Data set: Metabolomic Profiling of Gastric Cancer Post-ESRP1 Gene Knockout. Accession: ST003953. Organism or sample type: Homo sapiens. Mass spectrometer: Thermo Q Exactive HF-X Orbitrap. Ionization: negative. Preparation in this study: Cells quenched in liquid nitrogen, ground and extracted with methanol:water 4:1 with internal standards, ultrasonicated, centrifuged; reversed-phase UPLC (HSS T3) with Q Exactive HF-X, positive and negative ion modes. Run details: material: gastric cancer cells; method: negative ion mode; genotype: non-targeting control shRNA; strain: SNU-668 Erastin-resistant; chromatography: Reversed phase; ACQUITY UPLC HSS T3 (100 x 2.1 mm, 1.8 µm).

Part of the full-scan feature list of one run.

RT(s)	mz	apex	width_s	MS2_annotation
29	174.0877	8.9e7	2	C6H12N3O3-
29	131.0816	8.7e7	2
29	210.0646	1.8e7	2	C6H13N3O3 [M+Cl]-
29	134.8937	1.7e7	2
29	132.9453	1.1e7	7
29	242.0796	9.7e6	3	C7H17NO6P-
29	160.8411	9.3e6	2
29	195.0504	9.0e6	2
29	162.8382	8.3e6	2
29	136.8907	5.9e6	2
29	204.0039	5.6e6	3
29	170.8324	5.5e6	2
29	292.0721	4.8e6	3
29	197.8073	4.0e6	2
29	168.8354	3.8e6	2
29	606.0734	2.3e7	2
29	245.0430	1.3e7	3
29	289.0328	7.6e6	11	C7H14O10P-
29	82.9709	7.4e6	3
29	377.0851	6.5e6	4
29	628.0553	5.2e6	2
29	232.0466	5.0e6	3	C6H12ClN3NaO3-
30	308.0985	9.0e6	2
30	175.0717	4.6e6	2
30	256.0592	2.8e7	3
30	185.0215	5.7e6	2
31	323.0283	2.7e7	3
31	362.0505	8.8e6	2
31	346.0555	7.8e6	2	C10H13N5O7P-
32	155.0089	4.6e6	4
32	279.0388	7.3e7	5
32	267.0734	2.0e7	3
32	243.0620	1.6e7	5
32	111.0189	1.4e7	7
32	102.9557	9.1e6	3
32	303.0498	3.8e6	5
33	135.0303	5.7e7	6	C5H3N4O-
33	92.9269	5.4e7	3
33	94.9240	3.8e7	6
33	171.0071	7.0e6	6
33	151.0252	4.9e7	5
33	156.9244	1.2e7	11
33	274.8870	4.9e6	6
33	212.8864	4.3e6	9
33	89.0233	1.0e8	1
33	154.9274	3.7e7	11
33	170.9014	8.0e6	10
34	128.0343	2.0e7	5	C5H6NO3-
34	140.0109	4.4e6	10
34	96.9685	1.5e8	7
34	78.9579	4.2e7	11
34	216.9279	1.6e7	6
34	134.8936	9.3e6	6
34	125.0000	7.7e6	2
34	115.0026	7.7e6	5
34	280.0351	6.5e6	4
35	133.0133	1.1e8	5	C4H5O5-
35	174.0400	4.1e7	5
35	306.0762	2.9e7	4
35	87.0076	6.6e6	6
35	176.9352	5.9e6	5
35	328.0581	5.0e6	6
35	320.0619	4.1e6	5
35	194.9458	1.5e7	5
35	232.9020	4.4e6	6
36	125.0000	1.2e7	3
36	187.0006	8.9e6	4
36	89.0233	5.2e8	3
36	96.9590	1.3e7	2
36	565.0465	5.3e6	10	Uridine diphosphate glucose, C15H24N2O17P2 [M-H]-
37	606.0733	2.5e7	10
37	197.8073	7.7e6	6
37	195.8102	5.8e6	6
38	162.8382	6.7e6	9
38	160.8411	6.2e6	10
39	146.9821	1.1e7	6
39	426.0215	4.7e6	11
40	146.9821	1.2e7	3
40	89.0087	5.0e6	4
41	111.0189	7.6e6	5
42	116.9275	5.4e6	218
43	89.0233	5.0e8	7
43	134.8936	5.4e6	9
43	91.0026	3.1e7	16
43	579.0259	6.9e6	13	Uridine 5'-diphosphoglucuronic acid, C15H22N2O18P2 [M-H]-
44	78.9579	1.3e7	4
44	346.0554	1.4e7	2
45	89.0233	6.7e8	4
45	174.0400	3.2e7	3
45	362.0504	2.2e7	3
45	111.0189	1.2e7	4
45	187.0412	1.2e7	10
45	208.9827	4.1e6	16
46	306.0763	3.6e7	5
46	146.9821	1.3e7	9
46	201.0374	1.0e7	9
46	328.0581	7.1e6	5
46	91.0025	3.3e7	3
48	89.0234	2.8e8	3
49	91.0026	3.7e7	3
49	80.9738	4.1e6	5
50	135.0303	7.1e7	6
50	540.0528	6.0e6	9
53	135.0302	1.0e8	4
53	128.0343	1.3e7	10
53	171.0071	6.9e6	9	C5H4ClN4O-
54	91.0026	3.6e7	7
56	151.0253	5.6e7	7
57	89.0233	6.7e7	3
57	112.9845	4.1e6	6
58	96.9685	4.1e7	4
58	91.0026	3.2e7	1
59	151.0252	8.2e7	5
59	130.0863	4.3e6	8
60	91.0026	3.4e7	7
61	96.9685	5.1e7	3
61	117.0183	2.6e7	12
61	243.0620	1.6e7	10
62	279.0389	5.0e7	6
62	111.0189	4.2e6	14
63	302.0515	4.2e6	5
63	320.0620	1.1e7	5	C11H14NO10-
63	94.9240	7.2e6	1
64	132.0292	4.2e6	3
64	180.0659	1.0e7	8
64	132.9453	4.8e6	9
65	154.9273	8.7e6	41
65	94.9240	7.8e6	2
65	134.8937	4.6e6	8
66	130.0500	6.8e6	8	C5H8NO3-
67	160.8411	5.1e6	6
67	162.8382	5.0e6	7
67	89.0234	5.3e7	1
68	92.9269	1.2e7	56
68	130.0863	7.2e6	9
70	91.0025	3.4e7	2
72	94.9239	7.7e6	9
72	130.0863	8.2e6	8
72	89.0233	5.7e7	8
72	96.9685	3.0e7	2
72	112.9845	6.5e6	48
73	91.0025	3.6e7	3
73	146.9821	4.2e6	14
75	102.9557	5.2e6	13
75	96.9685	3.2e7	2
76	91.0025	3.6e7	2
76	89.0233	5.0e7	3
77	96.9684	3.7e7	2
77	91.0025	3.3e7	1
78	96.9684	3.8e7	2
78	91.0025	3.5e7	1
79	102.9557	4.2e6	2
79	89.0233	4.6e7	5
80	96.9685	4.0e7	5
81	267.0733	1.4e8	2
81	303.0499	1.9e7	3
81	346.0553	1.0e7	2	3'-AMP, C10H14N5O7P [M-H]-
81	362.0503	8.2e6	2
81	325.0317	7.1e6	3	C10H11ClN4NaO5-
81	365.0498	4.8e6	2
82	91.0025	3.5e7	3
83	162.8382	4.5e6	23
83	89.0233	4.2e7	2
83	94.9239	6.3e6	1
84	160.8411	4.6e6	22
84	91.0026	3.3e7	1
84	91.0025	3.8e7	2
86	96.9685	3.3e7	1
86	94.9239	6.2e6	4
86	91.0025	3.5e7	3
88	89.0233	4.3e7	4
88	102.9557	4.3e6	11
88	94.9240	5.7e6	4
89	91.0025	3.4e7	2
91	91.0025	3.9e7	2
91	96.9590	6.1e6	27
91	102.9557	4.1e6	5
94	96.9685	2.6e7	3
94	94.9240	4.7e6	2
95	89.0234	4.9e7	1
95	91.0025	3.6e7	4
96	94.9240	4.6e6	2
96	283.0682	4.2e6	8
97	89.0233	5.0e7	5
98	94.9239	4.2e6	1
99	94.9239	4.2e6	3
100	89.0234	4.6e7	1
101	91.0025	3.6e7	5
101	169.1023	1.4e7	8
104	89.0233	4.4e7	4
104	91.0025	3.6e7	1
104	164.0709	2.9e7	9
104	232.0587	4.0e6	9
105	94.9239	4.1e6	1
106	91.0025	3.8e7	3
106	94.9239	3.9e6	2
107	89.0233	3.9e7	2
108	91.0025	3.5e7	2
109	96.9685	2.0e7	1
110	91.0025	3.6e7	2
111	96.9685	2.0e7	2
112	91.0025	3.8e7	3
113	162.8382	6.1e6	41
113	89.0233	3.9e7	5
113	96.9685	2.2e7	2
114	91.0025	3.7e7	3
115	78.9579	5.3e6	9
115	96.9685	2.3e7	2
115	96.9590	6.5e6	20
116	96.9685	2.4e7	12
116	89.0233	3.8e7	1
117	91.0025	3.6e7	1
117	89.0233	4.1e7	3
118	78.9579	5.2e6	7
119	91.0025	3.7e7	1
120	89.0233	4.0e7	1
121	89.0233	4.4e7	1
123	91.0025	3.8e7	4
123	197.8074	1.9e7	79
123	195.8103	1.5e7	79
123	199.8044	9.1e6	79
123	78.9579	4.2e6	5
125	91.0025	3.6e7	1
126	91.0025	3.7e7	1
128	89.0233	4.5e7	13
128	91.0025	3.8e7	4
131	91.0025	3.6e7	2
132	91.0026	3.7e7	1
135	91.0026	3.7e7	4
136	89.0233	3.9e7	2
139	91.0026	3.8e7	11
143	89.0233	3.6e7	3
148	89.0233	3.5e7	4
153	89.0233	3.3e7	4
154	112.9845	3.9e6	11
156	89.0233	3.2e7	4
157	91.0026	3.6e7	1
161	89.0233	3.0e7	2
164	89.0233	2.9e7	1
164	96.9590	4.3e6	2
166	89.0233	2.8e7	2
166	96.9590	4.2e6	32
168	89.0233	2.8e7	1
169	91.0026	3.8e7	14
170	218.1029	9.0e6	6	pantothenic acid, C9H17NO5 [M-H]-
171	89.0233	2.8e7	2
171	245.1140	5.4e6	7	C10H17N2O5-
172	91.0026	3.8e7	4
174	112.9845	3.8e6	28
175	89.0233	2.7e7	2
177	91.0026	3.5e7	2
177	89.0233	2.7e7	2
179	89.0233	2.8e7	2
181	89.0233	2.7e7	1
182	91.0026	4.0e7	7
185	89.0233	2.9e7	3
187	89.0233	2.9e7	2
188	205.8391	4.1e6	75
188	89.0233	2.8e7	1
189	158.9777	1.0e7	55
189	207.8362	4.0e6	69
189	148.9488	5.7e6	29
190	89.0233	2.8e7	2
192	91.0026	4.1e7	2
193	203.0821	2.6e7	3
194	91.0025	4.0e7	3
195	89.0233	2.7e7	3
196	198.0321	1.8e8	4	C9H9ClNO2-
196	266.0200	5.3e6	5
197	91.0025	4.2e7	4
197	190.0537	3.9e7	4
197	181.0054	5.6e6	4
198	89.0233	2.5e7	2
198	312.0128	3.9e6	11
199	279.0984	4.1e6	4	Asp-Phe, C13H16N2O5 [M-H]-
199	89.0234	2.6e7	1
200	158.9777	6.6e6	3
201	91.0025	4.3e7	2
203	91.0026	4.4e7	4
203	158.9777	9.6e6	3
204	89.0233	2.3e7	2
206	89.0234	2.1e7	1
209	91.0025	4.2e7	2
209	89.0233	2.1e7	23
211	91.0026	4.3e7	2
213	91.0026	4.1e7	3
217	91.0026	4.3e7	3
218	91.0026	4.2e7	1
221	91.0026	4.5e7	5
224	91.0026	4.3e7	1
225	112.9846	3.9e6	4
225	91.0026	4.2e7	3
229	91.0026	4.3e7	3
229	112.9846	3.9e6	16
232	89.0233	1.9e7	7
232	91.0026	4.4e7	2
232	138.9200	7.5e6	24
235	91.0025	4.4e7	3
236	273.1278	4.3e6	3
237	91.0026	4.1e7	2
239	192.0660	1.5e7	4	C10H11NO3 [M-H]-
239	259.1298	4.0e6	3
241	91.0025	4.3e7	2
243	394.1613	3.9e6	3	C18H24N3O7-
243	138.9200	8.5e6	12
244	91.0025	4.8e7	3
247	374.2211	2.1e7	6
247	384.2499	7.1e6	5
254	138.9200	1.0e7	10
254	128.8911	4.0e6	12
254	112.9846	3.8e6	7
255	138.9200	1.0e7	3
255	91.0025	4.6e7	3
258	92.9269	3.8e6	6
259	162.8382	1.4e7	64
259	91.0025	4.5e7	2
260	92.9269	3.8e6	4
260	138.9200	1.0e7	3
262	91.0025	4.7e7	3
265	91.0025	4.5e7	2
266	128.8911	4.7e6	9
268	91.0025	4.8e7	2
269	207.8362	8.4e6	133
271	92.9269	4.4e6	2
271	112.9845	3.8e6	8
272	128.8911	5.0e6	4
272	91.0025	4.4e7	2
273	155.9102	5.8e6	29
276	92.9269	4.7e6	5
277	92.9270	4.0e6	2
278	487.3049	1.9e7	3
278	497.3336	5.9e6	3
280	91.0025	4.8e7	8
280	92.9269	4.7e6	2
282	91.0025	4.6e7	1
282	92.9269	4.5e6	2
282	128.8911	5.9e6	3
283	91.0025	4.5e7	1
283	92.9269	4.5e6	2
284	128.8911	6.0e6	4
284	91.0025	4.9e7	2
287	128.8911	5.9e6	1
290	80.9738	3.8e6	3
291	205.8391	8.7e6	134
292	91.0025	5.0e7	3
292	202.1079	6.9e6	3
292	128.8911	6.7e6	4
293	91.0025	4.7e7	2
296	92.9269	5.2e6	4
298	80.9737	4.2e6	4
298	128.8911	7.0e6	4
299	92.9271	4.7e6	2
300	92.9269	5.0e6	1
301	80.9738	4.0e6	1
302	128.8911	7.4e6	3
303	236.0924	5.1e6	3
304	91.0025	4.5e7	3
304	158.9777	1.7e7	105
304	94.9239	3.9e6	2
306	91.0025	4.8e7	3
306	80.9737	4.5e6	7
309	91.0025	4.9e7	1
310	80.9737	4.6e6	3
311	91.0025	4.7e7	3
312	80.9737	4.1e6	1
313	92.9271	5.0e6	2
313	91.0025	4.4e7	2
313	128.8911	8.2e6	11
314	92.9269	6.4e6	2
314	80.9738	4.3e6	3
315	94.9239	4.2e6	3
316	80.9737	4.7e6	6
317	94.9239	4.1e6	3
318	91.0025	5.2e7	5
319	128.8911	9.0e6	7
319	155.9102	1.2e7	40
320	94.9239	4.2e6	2
320	110.9249	3.9e6	1
323	94.9239	4.3e6	3
325	353.0484	6.0e6	4
325	92.9270	5.8e6	2
325	91.0025	4.8e7	5
326	80.9737	4.9e6	7
328	91.0026	4.6e7	2
330	91.0026	4.8e7	3
330	80.9737	5.2e6	3
331	110.9249	4.4e6	11
331	158.9777	1.8e7	25
331	155.9102	1.6e7	11
333	80.9737	4.7e6	1
333	92.9269	7.0e6	15
334	209.9485	2.2e7	32
334	91.0025	5.1e7	2
336	110.9249	4.5e6	4
338	158.9777	2.0e7	13
339	242.8721	6.2e6	51
340	244.8693	7.6e6	53
340	252.9010	1.2e7	67
340	128.8911	1.2e7	24
340	279.9200	7.8e6	71
